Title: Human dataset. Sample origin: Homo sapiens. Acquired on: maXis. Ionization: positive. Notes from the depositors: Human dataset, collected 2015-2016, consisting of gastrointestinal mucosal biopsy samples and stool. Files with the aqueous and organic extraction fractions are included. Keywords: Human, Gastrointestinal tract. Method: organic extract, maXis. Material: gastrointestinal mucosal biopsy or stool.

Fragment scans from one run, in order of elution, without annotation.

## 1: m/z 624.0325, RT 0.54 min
Product m/z | 622.030 | 540.007 | 477.990 | 558.017 | 455.985 | 393.969 | 475.994 | 624.033 | 415.972 | 541.009 | 413.977 | 331.953 | 351.960 | 269.938 | 457.984 | 125.992 | 353.955 | 478.984
relative abundance | 100 | 14 | 6 | 5 | 4 | 3 | 3 | 3 | 2 | 2 | 2 | 1 | 1 | 1 | 1 | 1 | 1 | 1

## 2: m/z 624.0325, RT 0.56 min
Product m/z | 622.029 | 540.005 | 477.988 | 558.016 | 475.992 | 455.985 | 624.032 | 393.970 | 415.972 | 541.005 | 413.976 | 331.952 | 351.959 | 457.980
relative abundance | 100 | 13 | 6 | 5 | 3 | 3 | 3 | 3 | 2 | 2 | 2 | 2 | 1 | 1

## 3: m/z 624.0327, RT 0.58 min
Product m/z | 622.030 | 540.006 | 477.988 | 558.015 | 624.035 | 475.993 | 393.969 | 455.986 | 541.009 | 331.952 | 415.973 | 413.974 | 269.938 | 289.943 | 351.960
relative abundance | 100 | 12 | 5 | 4 | 3 | 3 | 3 | 2 | 2 | 2 | 2 | 2 | 1 | 1 | 1

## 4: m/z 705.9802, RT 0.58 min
Product m/z | 705.980 | 602.025 | 685.978 | 644.006 | 622.024 | 659.977 | 582.016 | 637.979 | 583.038 | 558.708 | 677.990 | 393.978 | 578.764 | 571.657 | 287.922 | 455.992 | 518.009 | 277.973 | 553.854 | 330.399 | 487.829 | 686.997 | 464.995 | 418.322 | 603.028 | 665.933 | 548.914 | 622.096
relative abundance | 100 | 59 | 41 | 40 | 20 | 18 | 16 | 14 | 13 | 13 | 11 | 11 | 11 | 11 | 10 | 10 | 10 | 10 | 10 | 10 | 10 | 10 | 9 | 9 | 9 | 9 | 9 | 9

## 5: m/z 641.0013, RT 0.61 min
Product m/z | 602.025 | 603.030 | 503.019 | 359.018 | 290.009 | 480.128 | 314.932 | 322.885 | 535.969 | 357.425 | 532.827 | 457.979 | 519.992 | 206.926 | 539.995 | 557.927 | 288.003 | 501.351 | 180.968 | 413.974 | 329.011 | 389.474 | 429.241 | 460.961 | 522.027 | 501.997 | 459.403 | 444.020
relative abundance | 100 | 32 | 29 | 29 | 26 | 25 | 23 | 23 | 21 | 21 | 21 | 20 | 20 | 20 | 20 | 20 | 19 | 19 | 18 | 18 | 18 | 18 | 18 | 18 | 18 | 17 | 17 | 16

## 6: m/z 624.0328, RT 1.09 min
Product m/z | 622.031 | 540.006 | 477.989 | 558.015 | 475.993 | 393.970 | 455.988 | 624.034 | 415.973 | 331.954 | 413.977 | 541.008 | 351.960 | 289.942 | 269.935
relative abundance | 100 | 13 | 6 | 4 | 3 | 3 | 3 | 2 | 2 | 2 | 2 | 2 | 1 | 1 | 1

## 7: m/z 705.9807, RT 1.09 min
Product m/z | 705.979 | 602.023 | 622.029 | 582.019 | 644.005 | 603.027 | 604.035 | 645.008 | 690.010 | 455.995 | 704.009 | 518.008 | 538.014 | 657.982 | 685.978 | 542.000 | 617.954 | 371.969 | 483.492 | 665.992 | 688.016 | 691.013 | 522.018 | 211.147 | 396.049 | 501.302 | 454.999 | 583.036
relative abundance | 100 | 89 | 28 | 26 | 23 | 21 | 14 | 14 | 12 | 11 | 10 | 10 | 10 | 10 | 9 | 9 | 9 | 8 | 8 | 8 | 8 | 8 | 8 | 8 | 7 | 7 | 7 | 7

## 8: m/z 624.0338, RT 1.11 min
Product m/z | 622.030 | 540.006 | 558.016 | 477.989 | 475.994 | 393.970 | 455.987 | 624.034 | 415.972 | 413.976 | 541.008 | 331.953 | 351.959 | 289.943 | 353.955 | 457.984
relative abundance | 100 | 13 | 5 | 5 | 3 | 3 | 3 | 3 | 2 | 2 | 2 | 2 | 2 | 2 | 1 | 1

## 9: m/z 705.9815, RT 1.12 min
Product m/z | 705.980 | 602.022 | 644.012 | 703.997 | 582.016 | 603.038 | 622.026 | 685.968 | 690.021 | 538.021 | 601.953 | 142.016 | 498.022 | 540.000 | 583.013 | 659.957 | 665.405 | 686.970 | 144.003 | 640.986 | 373.972 | 542.031 | 637.975 | 334.955 | 413.958 | 475.999 | 592.956 | 595.974
relative abundance | 100 | 53 | 20 | 11 | 11 | 11 | 11 | 10 | 9 | 8 | 8 | 7 | 7 | 7 | 7 | 6 | 6 | 6 | 6 | 6 | 6 | 6 | 6 | 5 | 5 | 5 | 5 | 5

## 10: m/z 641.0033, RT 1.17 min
Product m/z | 602.018 | 371.992 | 604.027 | 520.000 | 455.967 | 637.966 | 535.140 | 105.035 | 518.010 | 641.003 | 247.933 | 309.999 | 125.993 | 311.171 | 400.811 | 480.006 | 299.983 | 477.976 | 521.997 | 487.948 | 399.840 | 574.726 | 274.028 | 415.965 | 387.814 | 603.020 | 309.954 | 638.006
relative abundance | 100 | 54 | 42 | 41 | 39 | 37 | 35 | 34 | 32 | 32 | 30 | 30 | 30 | 30 | 30 | 29 | 28 | 28 | 28 | 28 | 27 | 27 | 27 | 27 | 26 | 26 | 25 | 25

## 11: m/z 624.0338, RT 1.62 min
Product m/z | 622.031 | 540.007 | 558.016 | 477.989 | 475.994 | 393.970 | 455.987 | 624.033 | 413.976 | 415.972 | 331.953 | 541.011 | 289.944 | 457.983 | 351.960 | 373.961
relative abundance | 100 | 13 | 6 | 6 | 4 | 3 | 3 | 2 | 2 | 2 | 2 | 2 | 1 | 1 | 1 | 1

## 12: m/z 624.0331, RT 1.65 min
Product m/z | 622.030 | 540.006 | 477.990 | 558.016 | 393.970 | 455.986 | 475.994 | 624.033 | 413.977 | 541.008 | 415.972 | 331.954 | 289.943 | 351.960
relative abundance | 100 | 12 | 5 | 4 | 3 | 3 | 3 | 2 | 2 | 2 | 2 | 2 | 1 | 1

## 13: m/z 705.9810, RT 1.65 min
Product m/z | 602.024 | 705.979 | 603.016 | 644.015 | 685.971 | 582.023 | 645.014 | 689.995 | 637.976 | 518.005 | 542.013 | 577.956 | 455.983 | 573.863 | 599.994 | 670.039 | 603.089 | 294.941 | 582.090 | 617.955 | 619.991 | 84.958 | 540.009 | 476.004 | 409.126 | 537.394 | 478.956 | 665.959
relative abundance | 100 | 90 | 30 | 23 | 23 | 13 | 13 | 13 | 13 | 12 | 11 | 11 | 11 | 9 | 9 | 9 | 9 | 9 | 9 | 9 | 9 | 9 | 8 | 8 | 8 | 8 | 8 | 8

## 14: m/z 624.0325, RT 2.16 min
Product m/z | 622.030 | 540.006 | 477.989 | 558.016 | 455.988 | 393.970 | 475.993 | 624.032 | 413.977 | 415.972 | 541.009 | 331.953 | 351.959 | 289.944
relative abundance | 100 | 14 | 6 | 4 | 3 | 3 | 3 | 3 | 2 | 2 | 2 | 2 | 1 | 1

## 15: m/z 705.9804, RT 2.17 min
Product m/z | 705.981 | 602.020 | 603.027 | 644.010 | 685.977 | 582.015 | 583.018 | 686.979 | 704.312 | 657.990 | 539.999 | 637.976 | 604.026 | 467.953 | 622.034 | 251.939 | 518.006 | 605.061 | 125.991 | 474.203 | 573.968 | 288.922 | 331.221 | 287.952 | 579.392 | 683.986 | 310.999 | 646.015
relative abundance | 100 | 86 | 18 | 18 | 18 | 17 | 12 | 11 | 11 | 9 | 9 | 8 | 8 | 8 | 7 | 7 | 7 | 7 | 7 | 7 | 7 | 6 | 6 | 6 | 6 | 6 | 6 | 6

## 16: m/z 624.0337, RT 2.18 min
Product m/z | 622.030 | 540.006 | 477.989 | 558.016 | 393.971 | 455.987 | 475.993 | 624.034 | 413.975 | 415.970 | 541.008 | 331.953 | 351.959 | 289.942
relative abundance | 100 | 14 | 5 | 4 | 4 | 3 | 3 | 3 | 2 | 2 | 2 | 2 | 1 | 1

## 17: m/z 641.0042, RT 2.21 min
Product m/z | 602.027 | 188.972 | 582.022 | 603.022 | 538.006 | 289.925 | 290.987 | 619.945 | 312.940 | 637.993 | 372.200 | 365.919 | 539.066 | 562.013 | 455.988 | 517.994 | 125.991 | 183.985 | 445.910 | 594.975 | 214.982 | 337.229 | 519.998 | 216.898 | 313.197 | 638.974 | 530.836 | 331.218
relative abundance | 100 | 30 | 29 | 28 | 25 | 24 | 23 | 23 | 23 | 23 | 22 | 22 | 21 | 20 | 20 | 19 | 19 | 19 | 19 | 19 | 18 | 18 | 18 | 17 | 17 | 17 | 16 | 16

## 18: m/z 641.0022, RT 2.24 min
Product m/z | 602.023 | 603.015 | 269.943 | 332.233 | 397.893 | 638.979 | 486.987 | 383.040 | 340.001 | 458.986 | 478.974 | 386.859 | 562.019 | 408.809 | 456.003 | 535.031 | 604.012 | 618.083 | 409.429 | 518.019 | 541.995 | 328.799 | 619.948 | 395.956 | 183.958 | 497.989 | 292.928 | 398.131
relative abundance | 100 | 48 | 38 | 35 | 35 | 33 | 32 | 30 | 29 | 29 | 28 | 28 | 28 | 27 | 26 | 26 | 26 | 26 | 26 | 26 | 24 | 24 | 24 | 23 | 22 | 22 | 21 | 21

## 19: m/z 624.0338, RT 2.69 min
Product m/z | 622.030 | 540.006 | 477.989 | 558.015 | 475.993 | 393.970 | 455.987 | 624.032 | 413.976 | 331.952 | 415.973 | 541.009 | 351.959
relative abundance | 100 | 13 | 6 | 5 | 4 | 3 | 3 | 3 | 2 | 2 | 2 | 2 | 1

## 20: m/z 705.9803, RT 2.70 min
Product m/z | 705.980 | 602.020 | 644.018 | 582.016 | 603.033 | 692.049 | 690.010 | 621.933 | 685.962 | 562.004 | 475.980 | 535.945 | 685.978 | 657.970 | 685.994 | 404.782 | 541.006 | 419.818 | 601.750 | 411.965 | 642.796 | 649.971 | 573.968 | 614.683 | 645.004 | 517.091 | 583.020 | 518.009
relative abundance | 100 | 53 | 22 | 18 | 15 | 15 | 14 | 12 | 11 | 10 | 9 | 9 | 9 | 9 | 9 | 8 | 8 | 8 | 8 | 8 | 8 | 8 | 8 | 8 | 8 | 7 | 7 | 7

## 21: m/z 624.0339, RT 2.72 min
Product m/z | 622.030 | 540.006 | 477.989 | 558.016 | 475.994 | 393.970 | 624.033 | 541.008 | 455.987 | 415.972 | 413.976 | 331.954 | 289.942 | 351.959
relative abundance | 100 | 14 | 6 | 5 | 4 | 3 | 3 | 2 | 2 | 2 | 2 | 2 | 1 | 1

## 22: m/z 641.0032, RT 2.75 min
Product m/z | 602.029 | 638.848 | 488.169 | 622.003 | 475.994 | 637.993 | 313.222 | 425.067 | 513.884 | 636.220 | 136.070 | 454.992 | 540.004 | 562.023 | 299.020 | 602.157 | 334.939 | 355.014 | 372.985 | 261.985 | 355.187 | 522.028 | 331.892 | 582.012 | 603.039 | 561.973 | 605.032 | 469.337
relative abundance | 100 | 26 | 26 | 22 | 22 | 21 | 20 | 20 | 20 | 20 | 20 | 20 | 19 | 19 | 19 | 19 | 18 | 18 | 18 | 17 | 17 | 17 | 16 | 16 | 15 | 15 | 15 | 15

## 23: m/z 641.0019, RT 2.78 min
Product m/z | 602.022 | 582.016 | 517.993 | 602.076 | 352.032 | 499.980 | 522.510 | 270.984 | 597.959 | 312.053 | 562.001 | 456.011 | 208.973 | 542.011 | 583.015 | 604.077 | 327.988 | 619.988 | 282.913 | 497.061 | 537.358 | 601.512 | 577.971 | 292.826 | 288.919 | 318.968 | 391.976 | 622.683
relative abundance | 100 | 26 | 24 | 19 | 17 | 16 | 16 | 15 | 15 | 14 | 14 | 14 | 13 | 13 | 13 | 13 | 13 | 13 | 13 | 13 | 13 | 12 | 12 | 11 | 11 | 11 | 11 | 11

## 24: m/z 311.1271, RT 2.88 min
Product m/z | 216.053 | 198.042 | 234.063 | 188.058 | 170.048 | 152.037 | 217.051 | 114.091 | 206.068 | 187.034 | 159.065 | 204.031 | 199.041 | 171.051 | 299.100 | 225.119 | 239.077 | 189.990 | 211.071 | 161.092 | 96.085 | 110.063 | 238.117 | 195.044 | 198.089 | 301.103 | 172.001 | 202.159
relative abundance | 100 | 87 | 50 | 41 | 34 | 28 | 11 | 11 | 10 | 10 | 8 | 8 | 8 | 8 | 7 | 6 | 6 | 6 | 6 | 6 | 6 | 6 | 5 | 5 | 5 | 5 | 5 | 5

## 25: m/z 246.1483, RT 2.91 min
Product m/z | 151.075 | 136.073 | 170.048 | 152.037 | 188.058 | 142.070 | 160.080 | 133.065 | 206.071 | 114.091 | 96.082 | 199.113 | 190.108 | 171.052 | 153.040 | 154.087 | 210.123 | 160.048 | 120.081 | 189.064 | 174.042 | 179.089 | 177.102 | 95.083 | 186.044 | 139.056 | 174.101 | 142.137
relative abundance | 100 | 76 | 39 | 37 | 37 | 34 | 32 | 23 | 18 | 13 | 9 | 9 | 7 | 7 | 5 | 5 | 5 | 5 | 4 | 4 | 4 | 3 | 3 | 3 | 3 | 3 | 3 | 3

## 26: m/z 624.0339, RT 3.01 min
Product m/z | 622.030 | 540.007 | 477.990 | 558.016 | 475.993 | 393.970 | 624.033 | 455.987 | 541.009 | 413.978 | 331.953 | 415.972 | 351.960 | 289.944 | 269.936 | 287.945
relative abundance | 100 | 13 | 6 | 5 | 4 | 3 | 3 | 3 | 3 | 3 | 2 | 2 | 2 | 1 | 1 | 1

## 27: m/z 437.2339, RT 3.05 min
Product m/z | 437.232 | 110.084 | 188.102 | 262.093 | 354.016 | 256.103 | 156.074 | 188.075 | 207.038 | 328.373 | 329.177 | 379.127 | 102.057 | 129.104 | 157.018 | 305.857 | 140.070 | 263.138 | 291.023 | 173.096 | 377.249 | 136.058 | 158.992 | 232.109 | 284.957 | 316.902 | 321.356 | 188.028
relative abundance | 100 | 14 | 13 | 13 | 13 | 13 | 12 | 12 | 12 | 11 | 11 | 11 | 11 | 11 | 11 | 11 | 11 | 11 | 11 | 10 | 10 | 10 | 10 | 10 | 10 | 10 | 10 | 10

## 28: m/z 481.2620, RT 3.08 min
Product m/z | 481.257 | 244.162 | 175.121 | 195.091 | 263.109 | 331.170 | 129.110 | 233.117 | 368.232 | 369.180 | 431.280 | 355.077 | 297.170 | 113.088 | 134.999 | 365.230 | 201.125 | 189.048 | 391.822 | 183.154 | 394.210 | 420.736 | 172.152 | 130.053 | 264.140 | 424.926 | 161.067 | 187.113
relative abundance | 100 | 11 | 10 | 10 | 10 | 10 | 9 | 9 | 9 | 9 | 9 | 9 | 9 | 8 | 8 | 8 | 8 | 8 | 8 | 8 | 8 | 8 | 8 | 7 | 7 | 7 | 7 | 7

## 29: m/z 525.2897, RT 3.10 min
Product m/z | 525.289 | 173.125 | 129.103 | 130.098 | 373.176 | 212.161 | 413.275 | 205.104 | 318.666 | 399.252 | 411.218 | 152.955 | 171.011 | 215.160 | 280.120 | 157.108 | 155.077 | 223.096 | 273.078 | 332.109 | 277.105 | 282.688 | 303.704 | 325.699 | 414.271 | 127.090 | 186.121 | 338.816
relative abundance | 100 | 11 | 8 | 8 | 8 | 7 | 7 | 7 | 7 | 7 | 6 | 6 | 6 | 6 | 6 | 6 | 6 | 6 | 6 | 6 | 6 | 6 | 6 | 6 | 6 | 5 | 5 | 5

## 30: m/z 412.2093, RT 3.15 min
Product m/z | 184.072 | 125.002 | 104.108 | 234.136 | 102.053 | 120.984 | 130.089 | 390.075 | 226.956 | 329.008 | 228.133 | 300.070 | 353.654 | 186.971 | 363.433 | 235.140 | 252.075 | 273.811 | 127.009 | 273.097 | 384.291 | 275.976 | 347.201 | 98.058 | 328.875 | 185.076 | 325.168 | 153.022
relative abundance | 100 | 16 | 13 | 13 | 12 | 12 | 11 | 11 | 11 | 11 | 11 | 11 | 11 | 10 | 10 | 10 | 10 | 10 | 10 | 10 | 10 | 10 | 10 | 9 | 9 | 9 | 9 | 9

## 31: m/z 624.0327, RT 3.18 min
Product m/z | 622.029 | 540.005 | 477.988 | 558.016 | 455.986 | 475.992 | 393.969 | 624.032 | 413.975 | 415.971 | 331.953 | 351.958 | 541.010 | 289.941
relative abundance | 100 | 14 | 5 | 4 | 3 | 3 | 3 | 2 | 2 | 2 | 1 | 1 | 1 | 1

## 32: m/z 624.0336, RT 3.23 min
Product m/z | 622.030 | 540.007 | 477.990 | 558.016 | 475.993 | 393.971 | 624.035 | 455.987 | 413.976 | 415.972 | 331.954 | 541.009 | 289.943 | 351.959 | 353.954
relative abundance | 100 | 14 | 6 | 5 | 4 | 4 | 3 | 3 | 2 | 2 | 2 | 2 | 1 | 1 | 1

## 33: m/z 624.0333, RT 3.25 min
Product m/z | 622.029 | 540.005 | 558.016 | 477.988 | 475.993 | 393.970 | 455.988 | 624.031 | 415.971 | 541.009 | 413.975 | 331.952 | 457.981 | 289.943 | 351.958 | 559.018
relative abundance | 100 | 15 | 5 | 5 | 5 | 4 | 3 | 3 | 2 | 2 | 2 | 2 | 1 | 1 | 1 | 1

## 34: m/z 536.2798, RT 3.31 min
Product m/z | 251.122 | 120.080 | 446.262 | 248.160 | 206.101 | 147.115 | 129.100 | 132.079 | 428.252 | 130.081 | 181.098 | 199.106 | 348.198 | 207.114 | 252.122 | 171.111 | 203.117 | 282.145 | 104.053 | 201.125 | 261.158 | 330.178 | 447.267 | 168.147 | 169.093 | 185.093 | 230.146 | 249.164
relative abundance | 100 | 45 | 37 | 36 | 34 | 24 | 23 | 20 | 19 | 18 | 17 | 14 | 14 | 13 | 12 | 12 | 12 | 12 | 12 | 11 | 11 | 10 | 10 | 10 | 10 | 10 | 10 | 10

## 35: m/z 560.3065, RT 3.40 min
Product m/z | 560.307 | 133.082 | 557.781 | 170.049 | 157.073 | 558.307 | 217.114 | 113.989 | 155.096 | 103.056 | 166.060 | 279.105 | 409.814 | 396.654 | 102.071 | 217.141 | 405.823 | 277.098 | 495.432 | 271.186 | 344.196 | 216.001 | 556.945 | 194.988 | 301.177 | 220.940 | 238.130 | 284.195
relative abundance | 100 | 17 | 14 | 13 | 13 | 13 | 12 | 11 | 11 | 11 | 11 | 11 | 11 | 11 | 10 | 10 | 10 | 9 | 9 | 9 | 9 | 9 | 9 | 9 | 9 | 8 | 8 | 8

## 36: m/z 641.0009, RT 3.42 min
Product m/z | 602.022 | 603.024 | 352.024 | 368.859 | 538.003 | 602.326 | 452.752 | 339.138 | 422.203 | 261.128 | 358.178 | 268.923 | 518.019 | 604.347 | 636.078 | 415.981 | 440.183 | 539.255 | 279.122 | 316.913 | 328.989 | 355.122 | 380.062 | 333.009 | 562.010 | 289.979 | 476.802 | 408.856
relative abundance | 100 | 32 | 18 | 18 | 17 | 15 | 15 | 14 | 14 | 13 | 13 | 13 | 13 | 13 | 13 | 12 | 12 | 12 | 12 | 12 | 12 | 12 | 12 | 12 | 12 | 11 | 11 | 11

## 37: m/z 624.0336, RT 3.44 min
Product m/z | 622.030 | 540.006 | 477.988 | 558.016 | 475.993 | 393.970 | 455.987 | 624.033 | 541.008 | 415.973 | 331.953 | 413.977 | 351.958 | 289.942 | 457.982
relative abundance | 100 | 13 | 6 | 5 | 4 | 4 | 4 | 3 | 2 | 2 | 2 | 2 | 1 | 1 | 1

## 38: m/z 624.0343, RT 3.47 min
Product m/z | 622.030 | 540.007 | 477.990 | 558.017 | 475.993 | 393.971 | 455.986 | 413.977 | 541.007 | 415.971 | 331.955 | 624.033 | 351.959
relative abundance | 100 | 15 | 6 | 6 | 4 | 3 | 3 | 2 | 2 | 2 | 2 | 2 | 1

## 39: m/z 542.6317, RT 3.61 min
Product m/z | 542.632 | 177.108 | 146.091 | 540.965 | 375.199 | 389.890 | 155.067 | 251.077 | 197.050 | 215.107 | 477.133 | 540.622 | 406.120 | 305.099 | 174.066 | 183.052 | 423.021 | 338.025 | 379.007 | 168.103 | 188.102 | 166.083 | 214.958 | 442.482
relative abundance | 100 | 28 | 23 | 16 | 15 | 14 | 13 | 12 | 12 | 12 | 12 | 12 | 11 | 11 | 11 | 11 | 11 | 11 | 11 | 10 | 10 | 10 | 10 | 10

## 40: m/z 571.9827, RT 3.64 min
Product m/z | 571.980 | 569.986 | 570.305 | 240.115 | 133.086 | 205.024 | 144.075 | 304.123 | 569.913 | 436.225 | 145.080 | 488.124 | 524.257 | 175.105 | 183.057 | 122.067 | 137.067 | 558.497 | 102.065 | 383.207 | 428.215 | 475.934 | 546.977 | 481.261 | 166.091 | 435.922 | 155.067 | 525.298
relative abundance | 100 | 29 | 26 | 16 | 15 | 14 | 14 | 14 | 14 | 13 | 13 | 13 | 13 | 12 | 12 | 11 | 11 | 11 | 11 | 11 | 11 | 11 | 10 | 10 | 10 | 10 | 10 | 10

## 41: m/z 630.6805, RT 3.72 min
Product m/z | 630.678 | 133.086 | 165.085 | 177.112 | 166.088 | 210.123 | 299.091 | 622.012 | 226.959 | 351.199 | 160.050 | 611.121 | 124.081 | 214.081 | 303.125 | 453.451 | 405.707 | 613.334 | 102.067 | 193.097 | 465.884 | 562.256 | 612.977 | 187.102 | 464.854 | 523.292 | 146.091 | 232.082
relative abundance | 100 | 48 | 33 | 31 | 30 | 24 | 23 | 22 | 22 | 20 | 20 | 20 | 20 | 20 | 20 | 20 | 19 | 19 | 18 | 18 | 18 | 18 | 18 | 18 | 18 | 18 | 17 | 17

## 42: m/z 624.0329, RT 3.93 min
Product m/z | 622.030 | 540.005 | 477.989 | 558.015 | 393.971 | 475.993 | 455.988 | 541.008 | 624.034 | 413.976 | 415.972 | 331.954 | 289.941 | 351.960
relative abundance | 100 | 14 | 5 | 5 | 4 | 3 | 3 | 2 | 2 | 2 | 2 | 2 | 2 | 1

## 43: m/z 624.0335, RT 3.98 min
Product m/z | 622.030 | 540.006 | 477.990 | 558.016 | 475.994 | 393.971 | 455.987 | 624.034 | 415.973 | 413.976 | 541.008 | 331.953 | 457.984
relative abundance | 100 | 13 | 5 | 4 | 4 | 3 | 3 | 3 | 3 | 3 | 2 | 1 | 1

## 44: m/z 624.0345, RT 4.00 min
Product m/z | 622.031 | 540.007 | 477.989 | 558.018 | 393.970 | 475.993 | 455.987 | 415.973 | 413.976 | 624.035 | 541.008 | 331.952 | 290.928 | 351.960 | 457.985
relative abundance | 100 | 14 | 6 | 4 | 3 | 3 | 3 | 2 | 2 | 2 | 2 | 2 | 1 | 1 | 1

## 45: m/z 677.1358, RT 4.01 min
Product m/z | 133.087 | 177.111 | 677.129 | 144.077 | 166.088 | 188.102 | 210.116 | 155.099 | 146.094 | 168.109 | 102.066 | 675.625 | 124.082 | 122.060 | 190.122 | 221.140 | 175.093 | 131.064 | 525.294 | 375.202 | 254.141 | 674.792 | 219.114 | 240.115 | 600.331 | 276.158 | 611.322 | 208.076
relative abundance | 100 | 75 | 61 | 59 | 46 | 42 | 30 | 30 | 28 | 28 | 26 | 26 | 22 | 22 | 20 | 20 | 19 | 18 | 17 | 17 | 16 | 15 | 15 | 14 | 14 | 14 | 14 | 14

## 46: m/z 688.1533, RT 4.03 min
Product m/z | 133.086 | 177.113 | 144.077 | 155.099 | 102.067 | 124.080 | 146.094 | 188.104 | 166.090 | 686.381 | 254.142 | 569.324 | 111.073 | 117.095 | 327.201 | 168.105 | 178.116 | 602.019 | 137.060 | 210.116 | 437.239 | 190.120 | 113.062 | 221.138 | 235.796 | 131.064 | 134.090 | 195.123
relative abundance | 100 | 78 | 58 | 51 | 49 | 32 | 31 | 29 | 27 | 16 | 15 | 14 | 14 | 14 | 14 | 13 | 13 | 13 | 12 | 12 | 12 | 12 | 12 | 12 | 12 | 11 | 10 | 10

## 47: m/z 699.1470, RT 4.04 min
Product m/z | 133.086 | 699.145 | 177.111 | 166.090 | 144.077 | 124.081 | 146.094 | 188.102 | 155.099 | 102.068 | 221.134 | 131.072 | 210.116 | 190.117 | 697.393 | 175.097 | 243.116 | 249.123 | 191.770 | 507.273 | 613.344 | 142.082 | 419.227 | 199.125 | 117.092 | 232.130 | 115.076 | 490.251
relative abundance | 100 | 74 | 67 | 65 | 62 | 56 | 44 | 37 | 32 | 28 | 26 | 23 | 23 | 20 | 19 | 19 | 18 | 17 | 16 | 16 | 16 | 15 | 13 | 13 | 12 | 12 | 11 | 11

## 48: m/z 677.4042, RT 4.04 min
Product m/z | 133.086 | 102.067 | 177.113 | 146.092 | 124.082 | 227.113 | 613.342 | 144.076 | 188.103 | 155.101 | 134.089 | 210.119 | 166.089 | 675.619 | 165.090 | 435.232 | 221.138 | 178.118 | 363.858 | 405.724 | 167.067 | 131.065 | 171.899 | 205.024 | 568.617 | 117.092 | 173.083 | 465.696
relative abundance | 100 | 50 | 36 | 35 | 34 | 31 | 31 | 31 | 30 | 29 | 26 | 22 | 21 | 20 | 19 | 19 | 18 | 17 | 16 | 16 | 16 | 16 | 16 | 15 | 15 | 15 | 15 | 15

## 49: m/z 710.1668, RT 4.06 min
Product m/z | 133.086 | 102.067 | 155.099 | 144.075 | 177.111 | 124.080 | 146.094 | 166.090 | 188.102 | 708.400 | 708.644 | 221.135 | 283.174 | 111.044 | 117.092 | 131.067 | 113.056 | 339.208 | 701.390 | 175.092 | 265.163 | 485.780 | 176.105 | 284.137 | 134.088 | 441.224 | 135.049 | 210.115
relative abundance | 100 | 36 | 33 | 32 | 30 | 25 | 22 | 19 | 18 | 14 | 13 | 10 | 10 | 10 | 9 | 8 | 8 | 7 | 7 | 7 | 7 | 7 | 6 | 6 | 6 | 6 | 6 | 6

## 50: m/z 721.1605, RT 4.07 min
Product m/z | 133.086 | 177.113 | 124.080 | 102.068 | 144.075 | 721.154 | 146.093 | 221.139 | 210.114 | 166.088 | 196.084 | 155.098 | 719.397 | 178.115 | 175.094 | 719.650 | 188.101 | 111.071 | 236.126 | 232.129 | 193.109 | 174.073 | 204.077 | 212.129 | 277.098 | 393.213 | 569.314
relative abundance | 100 | 59 | 42 | 41 | 37 | 33 | 26 | 23 | 20 | 18 | 18 | 17 | 13 | 11 | 11 | 11 | 11 | 10 | 10 | 10 | 9 | 9 | 9 | 8 | 8 | 8 | 7

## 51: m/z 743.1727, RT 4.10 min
Product m/z | 133.086 | 743.165 | 124.080 | 177.110 | 102.068 | 188.103 | 155.100 | 146.094 | 144.076 | 210.113 | 166.089 | 134.090 | 221.137 | 137.062 | 741.666 | 199.122 | 168.106 | 419.227 | 287.140 | 175.091 | 159.099 | 212.129 | 223.122 | 178.115 | 232.124 | 233.126 | 164.104 | 122.064
relative abundance | 100 | 53 | 44 | 32 | 32 | 28 | 27 | 26 | 26 | 24 | 19 | 17 | 17 | 14 | 14 | 14 | 13 | 12 | 11 | 11 | 11 | 10 | 9 | 8 | 8 | 8 | 8 | 8
